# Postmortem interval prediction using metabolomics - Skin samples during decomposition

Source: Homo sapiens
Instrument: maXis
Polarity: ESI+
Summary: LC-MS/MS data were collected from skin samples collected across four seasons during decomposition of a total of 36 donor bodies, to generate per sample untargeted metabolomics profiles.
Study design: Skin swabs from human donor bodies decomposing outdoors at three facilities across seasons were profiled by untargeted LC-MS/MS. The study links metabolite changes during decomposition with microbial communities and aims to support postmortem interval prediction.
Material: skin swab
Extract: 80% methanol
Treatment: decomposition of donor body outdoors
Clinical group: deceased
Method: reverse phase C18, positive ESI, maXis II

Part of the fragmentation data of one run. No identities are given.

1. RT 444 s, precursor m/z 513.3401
m/z: 441.284,259.077,173.092,365.162,236.828,155.092,179.039,443.248,377.213,219.152,283.224,261.118,165.134,337.144,185.113,263.162,493.332,307.068
Relative intensity: 100,88,66,57,50,50,49,49,46,45,45,44,43,43,42,42,42,42

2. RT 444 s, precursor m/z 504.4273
m/z: 310.310,311.306,238.166,183.070,251.047,263.180,101.047,501.284,400.334,244.018,319.233,501.431,199.167,207.062,283.268,311.236,191.173,177.070
Relative intensity: 100,15,10,7,6,5,5,5,5,5,4,4,4,4,4,4,4,4

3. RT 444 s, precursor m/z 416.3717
m/z: 310.306,373.245,311.288,414.236,122.106,414.331,95.049,276.216,319.267,211.141,227.152,97.094,247.186,285.241,311.315,252.184,377.125,135.113
Relative intensity: 100,36,32,23,18,18,17,16,14,14,14,13,12,12,12,11,11,10

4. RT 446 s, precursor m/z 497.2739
m/z: 495.198,441.200,261.103,329.087,442.205,385.133,95.086,275.049,231.053,251.120,495.302,261.077,195.135,495.267,397.127,495.344,494.356,387.154
Relative intensity: 100,87,76,76,74,69,59,59,58,57,48,46,45,43,41,39,37,36

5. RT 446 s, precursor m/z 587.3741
m/z: 587.382,585.407,584.371,584.453,585.359,399.303,294.161,494.343,543.005,189.090,160.994,515.302,255.228,168.991,365.096,383.201,143.065,180.035
Relative intensity: 100,36,31,26,23,20,19,18,16,16,15,15,15,14,14,14,14,13

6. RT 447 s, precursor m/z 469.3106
m/z: 469.306,181.085,228.082,109.104,165.134,453.189,398.229,313.150,165.084,186.132,467.289,385.181,183.006,257.159,425.246,467.343,327.291,372.253
Relative intensity: 100,14,13,11,11,10,10,9,9,8,8,8,7,7,7,7,6,6

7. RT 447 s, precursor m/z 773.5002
m/z: 773.491,227.200,173.154,115.111,283.258,771.562,139.024,175.124,233.140,199.135,255.231,521.262,573.329,200.136,493.379,133.040,367.250,184.078
Relative intensity: 100,7,7,5,4,3,3,2,2,2,2,2,2,2,2,2,2,2

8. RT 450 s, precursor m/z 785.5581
m/z: 283.265,719.486,284.269,720.504,720.453,579.321,115.112,255.228,783.561,415.348,283.200,439.184,720.408,235.104,708.415,351.275,445.228,509.385
Relative intensity: 100,30,19,11,11,9,6,6,6,6,6,6,5,5,5,5,5,4

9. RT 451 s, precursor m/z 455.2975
m/z: 455.300,327.141,197.010,271.073,168.986,169.014,233.029,198.016,227.190,153.056,267.051,161.134,453.261,115.117,271.025,253.070,170.014,325.203
Relative intensity: 100,57,43,39,21,21,20,16,14,14,14,13,13,13,12,12,12,12

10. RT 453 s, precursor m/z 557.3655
m/z: 275.113,276.108,319.137,227.210,255.221,317.166,311.189,248.168,297.026,233.120,283.150,315.022,129.016,249.008,213.102,349.220,457.259,555.374
Relative intensity: 100,68,61,47,39,39,39,36,35,32,31,30,29,28,27,27,27,27

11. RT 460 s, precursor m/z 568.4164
m/z: 568.415,283.263,284.268,552.356,227.191,157.128,228.208,208.149,245.127,424.310,565.383,311.291,203.182,455.383,199.151,551.363,268.872,259.150
Relative intensity: 100,51,19,16,12,10,10,9,9,9,8,8,8,8,8,8,7,7

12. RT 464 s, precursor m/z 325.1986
m/z: 325.198,265.255,98.984,95.084,247.243,167.135,283.256,121.103,247.221,269.150,199.171,284.248,306.207,266.246
Relative intensity: 100,16,13,9,7,7,7,5,5,5,4,4,4,3

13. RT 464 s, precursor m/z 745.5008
m/z: 745.501,743.468,743.412,742.566,741.455,309.197,227.207,724.568,367.177,429.271,365.127,623.287,595.177,225.182,283.141,455.027,529.333,742.446
Relative intensity: 100,9,3,2,2,2,2,2,2,2,2,2,2,2,2,2,2,2

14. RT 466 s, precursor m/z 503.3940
m/z: 309.279,310.285,245.139,227.122,189.114,313.269,109.101,239.155,500.360,373.168,501.361,171.103,170.149,226.173,125.094,107.076,283.222,299.094
Relative intensity: 100,26,18,15,14,13,8,8,8,7,7,6,5,5,5,5,5,5

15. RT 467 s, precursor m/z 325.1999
m/z: 325.200,157.116,284.296,323.145,267.216,97.051,323.220,170.014,189.120,253.171,241.118,294.759
Relative intensity: 100,13,13,12,10,9,9,8,7,6,4,2

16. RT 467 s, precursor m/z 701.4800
m/z: 701.477,699.446,283.249,699.396,337.054,257.047,329.163,419.219,275.046,223.114,262.189,625.305,629.308,469.269,184.078,291.062,545.323,697.409
Relative intensity: 100,12,11,9,8,6,6,6,5,5,4,4,4,4,4,4,4,4

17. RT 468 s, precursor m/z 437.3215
m/z: 437.319,98.983,435.272,239.155,246.943,199.165,215.120,111.045,381.317,149.092,202.138,400.344,435.348,247.252,265.206,410.171,239.118,295.187
Relative intensity: 100,25,15,11,9,9,9,7,7,6,6,6,5,5,5,5,4,4

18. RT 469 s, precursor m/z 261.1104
m/z: 261.110,199.168
Relative intensity: 100,3

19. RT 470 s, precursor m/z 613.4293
m/z: 613.427,117.076,537.274,97.105,223.064,135.063,225.190,319.194,427.357,98.985,318.103,565.232,190.118,449.331,263.103,476.193,251.116,171.136
Relative intensity: 100,5,4,4,4,4,4,4,4,4,4,4,3,3,3,3,3,3

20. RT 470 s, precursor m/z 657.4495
m/z: 657.454,655.404,469.177,639.390,227.200,267.044,116.083,541.364,319.115,309.265,375.200,171.119,223.122,343.129,445.178,654.401,655.307,131.062
Relative intensity: 100,12,10,9,9,8,8,7,7,7,7,6,6,6,6,6,6,6

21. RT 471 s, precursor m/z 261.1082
m/z: 261.109,124.050
Relative intensity: 100,5

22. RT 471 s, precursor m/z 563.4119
m/z: 199.169,171.140,172.143,200.175,560.381,226.206,171.096,227.183,560.861,332.253,228.212,337.199,207.120,243.195,102.049,443.269,409.194,317.158
Relative intensity: 100,76,21,13,13,11,10,10,8,7,7,7,6,6,6,6,5,5

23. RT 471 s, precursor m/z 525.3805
m/z: 525.378,381.194,325.127,223.058,173.897,228.198,509.373,242.168,269.032,269.062,523.331,454.224,183.140,265.169,233.158,277.094,522.613,165.046
Relative intensity: 100,14,12,10,10,10,9,9,9,8,8,8,8,8,8,7,7,7

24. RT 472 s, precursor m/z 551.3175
m/z: 551.317,549.388,227.195,171.144,495.264,159.114,161.097,549.313,175.092,449.264,198.083,167.114,339.102,395.228,477.242,342.084,479.262,228.219
Relative intensity: 100,17,17,16,14,10,10,10,9,8,7,7,7,7,7,7,6,6

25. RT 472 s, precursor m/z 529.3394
m/z: 269.065,251.058,325.131,381.165,526.382,339.289,195.070,527.385,171.021,279.117,227.102,245.131,169.091,283.161,455.263,509.374,247.239,527.434
Relative intensity: 100,77,53,43,41,34,31,28,26,24,24,22,20,20,20,19,19,19

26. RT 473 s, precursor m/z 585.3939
m/z: 585.396,254.993,411.188,255.013,101.061,427.286,497.280,190.987,311.303,272.048,165.019,583.846,227.120,329.171,583.410,367.117,582.429,275.103
Relative intensity: 100,4,4,3,3,3,2,2,2,2,2,2,2,2,2,2,2,2

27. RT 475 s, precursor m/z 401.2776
m/z: 401.279,261.119,269.252,399.258,399.310,354.214,339.316,269.212,169.933,381.129
Relative intensity: 100,3,3,2,2,2,1,1,1,1

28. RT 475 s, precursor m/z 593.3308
m/z: 593.333,283.272,264.271,283.233,309.276,284.265,170.157,391.221,335.285,172.148,310.263,101.098,193.049,385.260,357.320,507.290,260.041,125.056
Relative intensity: 100,53,40,40,36,28,25,24,22,21,20,17,17,16,15,15,14,14

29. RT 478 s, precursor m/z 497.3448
m/z: 497.344,167.102,235.171,311.290,495.329,169.083,177.131,495.252,196.091,442.242,453.282,106.078,238.134,280.247,275.046,271.230,481.377,331.213
Relative intensity: 100,7,6,6,6,5,5,5,5,5,4,4,4,4,3,3,3,3

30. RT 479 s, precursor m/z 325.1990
m/z: 325.198,243.176,210.195,149.133,213.117,98.989,267.189,267.216,241.207,199.147,269.141,305.182,199.863,317.268
Relative intensity: 100,22,17,17,15,15,15,14,14,10,9,8,6,6

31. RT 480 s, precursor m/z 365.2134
m/z: 365.210,133.130,137.164,159.146,125.158,282.210,247.300,97.124,261.264,236.202,172.148,323.315,363.333,255.272,199.192,301.303,277.038
Relative intensity: 100,18,12,9,9,8,8,7,7,7,6,6,6,5,5,3,1

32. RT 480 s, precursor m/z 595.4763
m/z: 595.473,593.463,283.323,539.388,465.300,537.367,593.529,251.196,185.131,226.267,340.389,483.297,257.087,291.216,219.147,409.274,303.232,303.273
Relative intensity: 100,7,4,4,3,3,3,3,3,3,2,2,2,2,2,2,2,2

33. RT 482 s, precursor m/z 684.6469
m/z: 684.646,259.116,612.488,484.432,512.456,227.232,306.107,351.146,598.083,461.295,611.369,304.339,555.376,352.152,199.140,682.549,175.162,459.395
Relative intensity: 100,2,2,2,1,1,1,1,1,1,1,1,1,1,1,1,1,1

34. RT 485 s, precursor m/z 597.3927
m/z: 597.398,595.386,341.297,165.124,393.340,189.142,239.162,283.050,175.047,101.062,284.272,383.351,227.139,359.290,583.509,367.308,339.108,255.227
Relative intensity: 100,16,10,10,10,9,9,9,9,8,7,7,7,7,7,7,6,6

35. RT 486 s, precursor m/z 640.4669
m/z: 640.473,311.287,193.152,325.187,312.299,254.179,118.016,95.086,291.175,638.241,454.376,425.268,151.107,253.201,485.301,447.333,157.118,433.339
Relative intensity: 100,57,12,12,11,10,10,10,9,9,9,8,8,8,8,7,7,7

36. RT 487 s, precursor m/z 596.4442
m/z: 596.445,312.296,311.298,564.423,213.164,525.283,427.224,228.130,540.288,577.388,255.235,239.098,348.166,506.445,339.304,452.298,594.721,154.082
Relative intensity: 100,7,6,2,2,2,2,2,2,2,2,2,2,2,2,2,2,1

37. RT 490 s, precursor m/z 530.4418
m/z: 254.243,527.382,198.184,528.392,170.159,227.204,255.245,360.304,226.215,194.141,348.270,376.301,227.132,149.133,409.292,277.175,527.298,171.118
Relative intensity: 100,55,51,29,27,18,15,13,13,12,11,10,10,10,8,8,8,8

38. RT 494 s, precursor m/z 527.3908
m/z: 527.386,524.391,525.389,243.125,99.045,200.178,125.134,170.120,524.818,254.241,147.083,259.178,371.168,427.345,467.318,124.064,313.306,238.106
Relative intensity: 100,6,6,5,4,3,3,3,3,3,3,3,2,2,2,2,2,2

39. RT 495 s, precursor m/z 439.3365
m/z: 439.340,98.982,379.302,379.271,239.138,380.300,380.258,154.079,116.992,379.246,149.124,240.141,401.285,87.046,316.263,257.134,98.897,98.947
Relative intensity: 100,61,24,20,19,12,11,11,11,10,10,9,9,9,9,9,9,9

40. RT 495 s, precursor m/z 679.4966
m/z: 171.136,227.198,255.230,143.110,172.141,228.199,311.300,199.169,321.064,177.113,256.227,365.130,227.129,677.402,677.335,254.242,133.084,271.211
Relative intensity: 100,85,34,18,16,13,9,8,7,6,6,4,4,4,3,3,3,3

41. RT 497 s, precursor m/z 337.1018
m/z: 337.102,95.079,83.087,267.200,211.154,239.185,185.099,335.244,335.274,165.157,181.129
Relative intensity: 100,12,11,9,8,8,7,6,6,4,3

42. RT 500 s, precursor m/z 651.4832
m/z: 227.200,171.136,591.446,228.204,337.104,283.273,199.128,649.431,143.108,311.299,648.906,232.130,101.052,592.488,183.166,199.157,254.232,133.084
Relative intensity: 100,83,18,14,11,9,7,7,7,6,6,6,6,6,6,6,6,5

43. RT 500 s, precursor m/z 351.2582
m/z: 98.984,98.957,189.166,240.104,349.344,106.986,99.132,140.001,116.997,349.264,349.102,99.049,239.147
Relative intensity: 100,28,19,14,14,14,13,13,13,10,8,8,7

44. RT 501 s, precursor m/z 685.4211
m/z: 295.008,249.003,481.197,425.138,313.021,223.021,267.012,177.014,369.076,221.009,296.011,683.470,555.286,227.195,176.986,370.086,426.127,426.152
Relative intensity: 100,67,49,42,41,31,23,17,16,15,13,12,11,11,9,9,9,9

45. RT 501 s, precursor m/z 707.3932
m/z: 707.388,311.298,227.190,704.473,704.533,705.518,117.095,241.167,483.366,577.220,402.268,327.341,179.131,153.120,227.085,191.161,90.953,115.075
Relative intensity: 100,28,27,26,13,12,11,11,11,10,9,9,9,8,8,8,7,7

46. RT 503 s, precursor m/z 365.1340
m/z: 105.075,127.064,363.311,338.750,185.101,363.223,152.169,213.127,143.079,293.247,200.813,165.183
Relative intensity: 100,91,84,74,72,69,66,66,59,57,53,48

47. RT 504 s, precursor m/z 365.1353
m/z: 365.130,123.115,363.267,261.265,217.957
Relative intensity: 100,14,13,8,3

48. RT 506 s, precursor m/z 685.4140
m/z: 297.023,295.009,315.031,249.004,223.022,481.206,483.221,427.160,425.152,267.015,313.015,613.359,369.085,683.459,251.019,611.348,179.029,482.217
Relative intensity: 100,59,49,32,28,28,27,27,27,25,23,21,19,17,16,14,14,14

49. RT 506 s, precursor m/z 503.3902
m/z: 227.198,171.136,228.203,227.169,172.135,171.083,311.299,295.095,469.284,229.219,365.141,322.229,444.215,359.273,111.117,361.402,501.186,418.258
Relative intensity: 100,82,24,10,6,6,5,5,5,4,4,4,4,4,3,3,3,3

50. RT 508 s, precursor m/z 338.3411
m/z: 321.315,240.224,322.319,135.109,322.276,208.218,185.130,266.266,128.101,98.103,114.094,199.203,255.212,303.195,207.204,323.092,171.110,319.285
Relative intensity: 100,96,91,90,88,86,76,71,69,68,67,64,56,54,49,47,44,41

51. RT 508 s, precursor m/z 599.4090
m/z: 599.415,597.437,229.208,265.170,133.086,163.080,271.069,138.100,219.165,228.188,259.176,211.023,422.208,413.124,311.287,413.251,315.132,497.330
Relative intensity: 100,16,12,11,11,10,9,9,8,8,8,8,8,7,7,7,6,6

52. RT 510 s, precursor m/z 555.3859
m/z: 555.379,227.200,227.182,553.370,383.256,266.166,451.294,181.129,552.381,255.227,315.862,553.405,279.212,367.234,405.405,535.484,305.204,371.314
Relative intensity: 100,15,13,11,9,9,9,8,7,7,6,6,6,5,5,5,5,5

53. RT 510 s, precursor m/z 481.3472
m/z: 479.367,479.300,481.343,169.108,139.110,223.169,76.984,391.360,197.084,405.322,476.182
Relative intensity: 100,25,15,13,10,8,8,7,7,6,5

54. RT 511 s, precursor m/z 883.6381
m/z: 255.228,171.136,227.201,199.162,256.241,172.143,883.647,171.098,101.101,347.248,255.180,228.198,541.351,229.207,333.262,724.653,880.484,321.208
Relative intensity: 100,68,42,32,26,9,8,7,6,5,5,5,5,4,4,4,4,4

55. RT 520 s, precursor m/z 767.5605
m/z: 255.229,171.137,199.168,227.197,256.235,707.529,172.142,283.259,765.537,200.174,228.204,708.541,767.563,303.214,175.132,707.596,143.105,707.464
Relative intensity: 100,44,26,22,15,14,11,9,7,5,4,3,3,3,3,3,2,2

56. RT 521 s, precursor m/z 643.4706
m/z: 641.458,643.471,641.299,227.204,457.235,641.340,111.118,255.237,254.249,277.181,153.096,283.256,641.546,142.123,263.243,392.771,358.183,387.271
Relative intensity: 100,95,7,6,5,4,4,4,4,4,4,3,3,3,3,3,3,3

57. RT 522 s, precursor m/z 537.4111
m/z: 537.409,255.158,282.258,179.107,283.277,534.427,191.136,255.231,281.289,249.717,207.128,353.265,140.078,339.300,535.673,189.895,308.698,407.338
Relative intensity: 100,12,5,4,4,3,3,3,3,3,3,3,3,3,2,2,2,2

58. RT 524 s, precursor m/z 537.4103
m/z: 537.412,255.158,535.398,95.087,173.101,534.995,226.198,281.302,282.275,211.093,227.129,133.092,434.239,263.275,339.340,195.865,170.154,387.232
Relative intensity: 100,15,14,8,8,7,6,6,6,6,6,5,5,5,5,5,5,5

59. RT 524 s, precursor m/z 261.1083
m/z: 261.107,107.080,192.876,248.985
Relative intensity: 100,14,9,6

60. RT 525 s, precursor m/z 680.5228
m/z: 680.523,255.227,171.139,227.201,199.172,256.237,172.131,200.178,365.132,678.491,337.085,199.141,109.103,143.096,314.082,255.186,279.216,677.490
Relative intensity: 100,88,79,79,30,24,22,19,19,19,16,16,15,13,13,13,13,12

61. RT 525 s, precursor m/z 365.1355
m/z: 247.180,241.201,283.245
Relative intensity: 100,65,60

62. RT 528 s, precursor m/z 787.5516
m/z: 787.549,785.581,785.532,427.266,784.551,199.157,783.561,227.207,471.302,219.138,784.474,186.088,256.251,383.238,515.316,587.299,413.251,472.298
Relative intensity: 100,13,12,10,9,8,8,7,6,5,5,5,4,4,4,4,4,4

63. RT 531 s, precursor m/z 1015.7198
m/z: 227.199,228.206,283.255,955.707,199.172,255.238,933.628,359.274,171.140,100.049,934.631,225.159,956.636,123.100,1011.637,215.116,299.211,862.504
Relative intensity: 100,13,12,8,8,8,8,7,6,6,5,5,4,4,4,4,3,3

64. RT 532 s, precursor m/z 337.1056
m/z: 337.109,335.217,321.312,322.305,297.316,303.749,303.285,303.877
Relative intensity: 100,17,10,6,5,4,4,2

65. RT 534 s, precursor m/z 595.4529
m/z: 313.181,593.466,209.113,311.169,90.067,174.122,581.489,395.359,227.199,313.207,173.150,248.164,195.110,577.434,580.538,314.213,467.258,339.228
Relative intensity: 100,85,81,67,62,59,59,57,56,56,49,49,46,42,40,38,38,37

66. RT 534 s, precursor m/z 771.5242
m/z: 771.523,545.334,227.201,769.589,363.152,768.583,487.314,401.241,368.179,194.991,769.489,113.066,309.211,319.136,451.261,769.447,769.643,517.294
Relative intensity: 100,26,14,10,9,8,8,8,7,7,7,6,6,6,6,6,6,6

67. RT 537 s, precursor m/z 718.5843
m/z: 226.219,718.579,254.245,198.190,255.229,254.215,663.420,495.256,227.191,282.277,439.180,117.090,283.254,256.235,270.222,307.247,551.335,259.215
Relative intensity: 100,61,39,24,11,10,9,9,8,7,7,7,6,6,6,5,5,5

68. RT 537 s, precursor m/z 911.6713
m/z: 227.200,228.202,255.230,845.584,199.173,846.607,171.124,845.554,283.262,359.289,284.263,228.167,333.267,360.268,359.257,227.106,213.149,415.332
Relative intensity: 100,20,12,7,7,6,5,5,4,4,4,3,3,3,3,3,3,3

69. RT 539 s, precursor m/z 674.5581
m/z: 226.213,254.246,674.562,198.189,255.234,227.223,282.283,199.192,199.179,283.263,408.291,198.135,464.347,283.232,671.455,200.191,524.477,317.119
Relative intensity: 100,77,69,45,21,20,13,9,7,7,7,7,7,7,6,6,6,6

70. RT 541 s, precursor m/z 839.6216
m/z: 227.200,283.261,171.140,228.201,779.594,779.548,199.169,780.606,284.262,255.227,780.540,283.203,271.226,781.602,797.616,227.120,172.143,172.115
Relative intensity: 100,46,42,30,12,10,10,8,7,7,6,4,3,3,3,3,2,2

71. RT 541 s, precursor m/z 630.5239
m/z: 226.215,254.246,630.521,227.209,255.238,117.093,420.334,323.280,448.340,448.365,238.162,228.202,282.283,421.326,173.120,369.254,256.249,283.277
Relative intensity: 100,73,40,20,18,9,8,6,6,6,5,5,4,4,3,3,3,3

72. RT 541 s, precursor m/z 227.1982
m/z: 227.199,109.065
Relative intensity: 100,14

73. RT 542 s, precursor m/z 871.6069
m/z: 871.603,227.199,228.205,171.135,310.269,229.198,173.138,868.627,669.447,377.121,777.939,227.089,271.251,427.285,727.554,235.162,868.682,279.085
Relative intensity: 100,35,11,6,5,5,3,3,3,3,3,3,3,3,3,3,3,3

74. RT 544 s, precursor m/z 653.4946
m/z: 653.499,371.234,411.358,651.479,171.147,313.192,316.215,368.240,151.170,372.217,353.165,372.245,412.354,383.315,369.235,371.180,411.178,373.216
Relative intensity: 100,16,7,6,5,3,3,3,2,2,2,2,2,2,2,2,2,2
